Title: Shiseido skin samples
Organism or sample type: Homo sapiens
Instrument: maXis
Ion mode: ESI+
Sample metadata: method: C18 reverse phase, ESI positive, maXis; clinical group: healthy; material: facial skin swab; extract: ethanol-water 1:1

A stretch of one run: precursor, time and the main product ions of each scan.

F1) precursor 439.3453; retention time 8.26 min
strong (>30%): 148.051 439.346
medium (5-30%): 90.976 121.063 125.089 271.072 285.821 324.895 364.166 365.289 378.121 380.390
weak (<5%): 148.114

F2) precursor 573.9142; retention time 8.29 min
strong (>30%): 133.083 153.128 277.212 294.860 311.294 327.198 341.343 364.816 382.825 469.382 487.319 529.004 570.192 571.420

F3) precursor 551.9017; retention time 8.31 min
strong (>30%): 107.972 161.047 231.132 298.351 303.252 377.222 458.840 526.301 527.319 528.494 536.997 543.372 543.887 549.375

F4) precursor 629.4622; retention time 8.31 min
strong (>30%): 627.449 629.458
medium (5-30%): 327.840 330.916 362.869 377.161 460.815 478.248 554.901 563.408 599.407 627.385
weak (<5%): 215.171 626.922

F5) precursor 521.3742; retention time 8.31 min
strong (>30%): 89.059 178.117 305.152 388.858 395.195 395.223 395.717 429.360 463.798 503.727 507.498
medium (5-30%): 161.115 322.865 390.799

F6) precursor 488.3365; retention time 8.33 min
strong (>30%): 488.333
medium (5-30%): 133.084 166.091 175.038 195.195 197.230 205.143 233.118 283.174 320.970 378.218 430.130 438.254 481.257

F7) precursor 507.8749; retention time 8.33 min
strong (>30%): 83.092 89.064 225.114 240.124 310.344 331.169 419.850 422.852 441.317 481.275 486.317 499.363 500.343 506.339

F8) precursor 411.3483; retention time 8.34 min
strong (>30%): 411.345
medium (5-30%): 119.085 147.120 301.146 321.316 380.386 381.315
weak (<5%): 324.810 327.806 404.244

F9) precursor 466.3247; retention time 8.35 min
strong (>30%): 466.320
medium (5-30%): 135.103 149.097 158.965 283.175 341.345 344.807 449.847

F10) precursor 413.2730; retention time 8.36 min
strong (>30%): 171.022 189.018 240.921 278.914 366.396 376.848 411.337
medium (5-30%): 222.904 301.136 301.167 331.216 409.307 411.291

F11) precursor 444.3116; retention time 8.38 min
strong (>30%): 141.168 441.297 444.305
medium (5-30%): 163.057 186.040 199.095 242.846 283.175 291.868 308.891 362.828 379.851 398.795

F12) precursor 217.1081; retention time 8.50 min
strong (>30%): 217.105
medium (5-30%): 200.914 201.082

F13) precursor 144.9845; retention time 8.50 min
strong (>30%): 121.967 144.983

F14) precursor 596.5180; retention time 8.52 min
strong (>30%): 133.087 135.101 184.886 240.914 283.260 299.020 424.352 454.530 458.768 475.399 490.814 528.779 579.479 594.830

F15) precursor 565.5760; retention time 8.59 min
strong (>30%): 282.279 299.300 309.326 310.307
medium (5-30%): 145.101 208.036 281.872 300.309 310.342 321.713 322.864 381.858 458.837 500.781

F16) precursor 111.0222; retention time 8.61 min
strong (>30%): 99.667 108.516

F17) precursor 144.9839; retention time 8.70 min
strong (>30%): 121.967 144.980
medium (5-30%): 123.960

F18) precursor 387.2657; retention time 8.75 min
strong (>30%): 387.262
medium (5-30%): 219.085 262.875 284.814 367.205 385.280

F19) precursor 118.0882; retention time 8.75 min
strong (>30%): 99.510 118.087
medium (5-30%): 99.642

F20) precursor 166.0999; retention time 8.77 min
strong (>30%): 126.097 166.098
medium (5-30%): 75.911 125.093

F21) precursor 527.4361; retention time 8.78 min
strong (>30%): 527.429
medium (5-30%): 190.904 525.382
weak (<5%): 203.054 208.913 222.969 226.957 240.917 265.250 462.748 478.854 481.756 508.969 509.408

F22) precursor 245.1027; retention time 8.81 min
strong (>30%): 123.088 124.087 162.079 176.064 182.089 184.906 185.891

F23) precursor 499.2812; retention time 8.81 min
strong (>30%): 162.907 217.047 226.954 252.885 284.816 303.822 320.877 332.986 362.856 390.847 452.922 482.511 496.963 497.390

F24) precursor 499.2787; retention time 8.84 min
strong (>30%): 499.272
medium (5-30%): 107.966 162.067 171.033 180.916 242.849 278.894 285.817 300.887 322.868 381.300 411.406 452.793 455.331

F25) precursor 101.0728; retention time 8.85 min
strong (>30%): 101.072
medium (5-30%): 100.513

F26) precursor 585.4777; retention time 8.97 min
strong (>30%): 585.474
medium (5-30%): 177.047 282.277 318.859 399.342 402.843 459.147 515.374 520.765 522.747 539.734 543.700 583.415 583.457

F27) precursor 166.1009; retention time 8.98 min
strong (>30%): 166.100
medium (5-30%): 124.085 125.079

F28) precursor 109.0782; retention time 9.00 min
strong (>30%): 109.075

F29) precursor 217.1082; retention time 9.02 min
strong (>30%): 217.105
medium (5-30%): 80.948 104.047 162.109

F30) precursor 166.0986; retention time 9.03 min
strong (>30%): 124.085 125.087 166.095
medium (5-30%): 85.054

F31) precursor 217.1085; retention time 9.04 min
strong (>30%): 217.106
medium (5-30%): 80.950

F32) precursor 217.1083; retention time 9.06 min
strong (>30%): 217.106
medium (5-30%): 90.975 91.981 160.973 161.101 200.925 215.123

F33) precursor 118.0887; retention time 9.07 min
strong (>30%): 118.088
medium (5-30%): 117.020 117.068 118.120

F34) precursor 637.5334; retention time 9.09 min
strong (>30%): 637.528
medium (5-30%): 155.081 284.853 352.814 400.831 422.825 462.783 481.269 570.432 582.773 589.235 620.724 621.773 635.558

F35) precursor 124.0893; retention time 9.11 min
strong (>30%): 124.087
weak (<5%): 97.076

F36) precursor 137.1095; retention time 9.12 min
strong (>30%): 137.105
medium (5-30%): 136.010 136.082 137.077

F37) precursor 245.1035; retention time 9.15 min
strong (>30%): 124.089 158.092 168.056 203.113 226.179
medium (5-30%): 184.890 187.108

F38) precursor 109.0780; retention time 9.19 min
strong (>30%): 109.076
medium (5-30%): 108.080 109.516

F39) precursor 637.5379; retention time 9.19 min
strong (>30%): 637.535
medium (5-30%): 121.075 148.965 324.852 421.812 438.295 438.819 526.844 528.834 561.270 573.335 592.078 615.516 620.723

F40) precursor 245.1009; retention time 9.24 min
strong (>30%): 245.102
medium (5-30%): 107.970 124.087 164.087 176.065 176.928 204.153 243.125

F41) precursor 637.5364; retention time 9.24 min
strong (>30%): 637.528
medium (5-30%): 133.087 157.127 217.084 283.273 289.244 322.876 324.872 425.784 432.159 483.788 526.826 634.549 635.424

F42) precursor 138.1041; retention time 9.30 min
strong (>30%): 95.058 138.101

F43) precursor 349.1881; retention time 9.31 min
strong (>30%): 349.184
medium (5-30%): 113.058 223.905 282.818 305.265 306.690 347.206

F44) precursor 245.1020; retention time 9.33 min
strong (>30%): 124.084 206.140 227.127 245.102
medium (5-30%): 205.140

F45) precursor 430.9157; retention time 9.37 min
strong (>30%): 226.955 429.311
medium (5-30%): 90.986 218.936 294.933 300.935 346.894 363.920 371.234 385.782 388.252 429.252
weak (<5%): 387.227

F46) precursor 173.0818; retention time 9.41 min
strong (>30%): 173.081
medium (5-30%): 133.967

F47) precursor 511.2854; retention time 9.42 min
strong (>30%): 142.939 511.281
medium (5-30%): 137.142 144.934 160.951 341.006 341.215 379.859 450.817 469.378 509.288
weak (<5%): 143.055

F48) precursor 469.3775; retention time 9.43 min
strong (>30%): 469.379
medium (5-30%): 184.083 209.041 215.145 268.960 277.102 285.813 287.172 288.184 292.118 305.183 400.925 424.787 467.845

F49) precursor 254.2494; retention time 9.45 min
strong (>30%): 239.145 254.249
medium (5-30%): 194.202 212.251 242.036

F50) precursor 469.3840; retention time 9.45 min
strong (>30%): 469.379
medium (5-30%): 284.821 324.921 344.809 362.833 395.067 424.777 425.803
weak (<5%): 162.066 287.347

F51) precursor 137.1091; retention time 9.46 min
strong (>30%): 136.086 137.086 137.110
medium (5-30%): 137.454

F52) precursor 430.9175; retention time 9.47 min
strong (>30%): 226.948
medium (5-30%): 158.960 221.135 225.141 227.836 228.959 362.918 367.053 429.224 429.248 429.283 429.315
weak (<5%): 294.933 410.300

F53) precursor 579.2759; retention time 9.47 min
strong (>30%): 142.941 164.920
medium (5-30%): 87.980 164.950 245.891 330.850 342.997 344.813 382.865 444.901 450.809 550.901 576.263 577.493

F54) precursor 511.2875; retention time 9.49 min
strong (>30%): 142.939 160.949 469.385
medium (5-30%): 142.914 144.935 344.814 404.807 411.078 416.817 470.392 492.487 505.288 509.505 511.280

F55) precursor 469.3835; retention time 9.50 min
strong (>30%): 287.172 469.379
medium (5-30%): 190.904 334.931 352.835 378.799
weak (<5%): 424.363

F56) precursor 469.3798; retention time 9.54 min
strong (>30%): 469.383
medium (5-30%): 208.895 240.929 303.907 305.185 391.400 441.801 467.376
weak (<5%): 340.842 396.159 407.986

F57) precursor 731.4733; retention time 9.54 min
strong (>30%): 663.479 664.475 664.502
medium (5-30%): 81.031 142.945 215.071 226.955 364.868 461.805 527.797 529.247 598.756 665.485 688.685

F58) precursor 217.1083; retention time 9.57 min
strong (>30%): 82.944 90.977 144.079

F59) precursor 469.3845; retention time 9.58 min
strong (>30%): 104.975 218.945 287.174 287.235 294.912 358.902 418.823 466.528 467.151 467.326 467.414
medium (5-30%): 424.814

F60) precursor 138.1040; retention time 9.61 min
strong (>30%): 137.105 138.110
medium (5-30%): 137.069

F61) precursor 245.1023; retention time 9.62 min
strong (>30%): 245.101
medium (5-30%): 107.967 130.976 158.959 175.946 202.113

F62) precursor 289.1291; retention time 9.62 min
strong (>30%): 289.126
medium (5-30%): 241.925 242.841 243.841
weak (<5%): 225.899

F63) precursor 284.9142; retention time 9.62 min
strong (>30%): 185.121 195.118 216.920 218.917 222.920 240.238 240.918 283.148
medium (5-30%): 180.060 279.909

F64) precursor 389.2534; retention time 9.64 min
strong (>30%): 387.234 389.253
medium (5-30%): 161.072 257.116 277.225 280.880 373.130 387.267

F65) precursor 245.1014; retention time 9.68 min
strong (>30%): 245.099
medium (5-30%): 124.087 176.060 176.924 202.995 204.984

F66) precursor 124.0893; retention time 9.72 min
strong (>30%): 124.087
medium (5-30%): 123.092
weak (<5%): 123.052 123.967 124.034

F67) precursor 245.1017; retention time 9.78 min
strong (>30%): 177.119 245.100
medium (5-30%): 90.976 124.085 151.992 158.966 194.078 201.111

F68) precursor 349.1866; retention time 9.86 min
strong (>30%): 349.184
medium (5-30%): 287.235 300.873

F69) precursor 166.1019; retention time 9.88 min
strong (>30%): 124.085 166.101
medium (5-30%): 84.065 125.070

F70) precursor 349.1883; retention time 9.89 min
strong (>30%): 244.909 280.900 347.256
medium (5-30%): 347.188

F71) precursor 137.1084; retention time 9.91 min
strong (>30%): 137.107
medium (5-30%): 119.059

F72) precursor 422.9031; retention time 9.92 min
strong (>30%): 222.909 240.920 242.913 308.905 338.865 376.899
medium (5-30%): 90.971 218.917 226.950 286.987 300.885 375.153 377.896 380.388

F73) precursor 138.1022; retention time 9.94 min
strong (>30%): 138.105
medium (5-30%): 83.061

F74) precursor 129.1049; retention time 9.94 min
strong (>30%): 129.102
medium (5-30%): 87.103

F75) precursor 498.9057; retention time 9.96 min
strong (>30%): 226.949
medium (5-30%): 136.988 158.964 227.952 244.987 301.838 306.870 344.882 352.886 362.926 438.831 448.863 450.822 481.759

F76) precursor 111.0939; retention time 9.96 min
strong (>30%): 111.094
medium (5-30%): 74.975 88.009 88.026 91.119 100.011 102.025 106.014
weak (<5%): 100.958

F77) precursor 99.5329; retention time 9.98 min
strong (>30%): 79.019 88.024 97.029
medium (5-30%): 91.029
weak (<5%): 78.998 82.022 87.972 97.068 98.007 98.032

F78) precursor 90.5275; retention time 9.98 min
strong (>30%): 79.019 88.024
medium (5-30%): 82.019

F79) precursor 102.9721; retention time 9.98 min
strong (>30%): 84.961
medium (5-30%): 79.019 88.024 97.030 102.970
weak (<5%): 84.983 85.962

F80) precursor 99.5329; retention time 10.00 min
strong (>30%): 79.018 88.024 97.029
medium (5-30%): 87.006 91.027 96.011 98.007
weak (<5%): 78.997 88.004 88.071 89.940 93.034

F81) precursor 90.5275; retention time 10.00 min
strong (>30%): 88.024
medium (5-30%): 79.018 88.526
weak (<5%): 88.195

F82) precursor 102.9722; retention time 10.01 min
strong (>30%): 84.960 88.024 97.029 102.970
medium (5-30%): 79.019
weak (<5%): 89.025

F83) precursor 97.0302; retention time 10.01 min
strong (>30%): 90.948
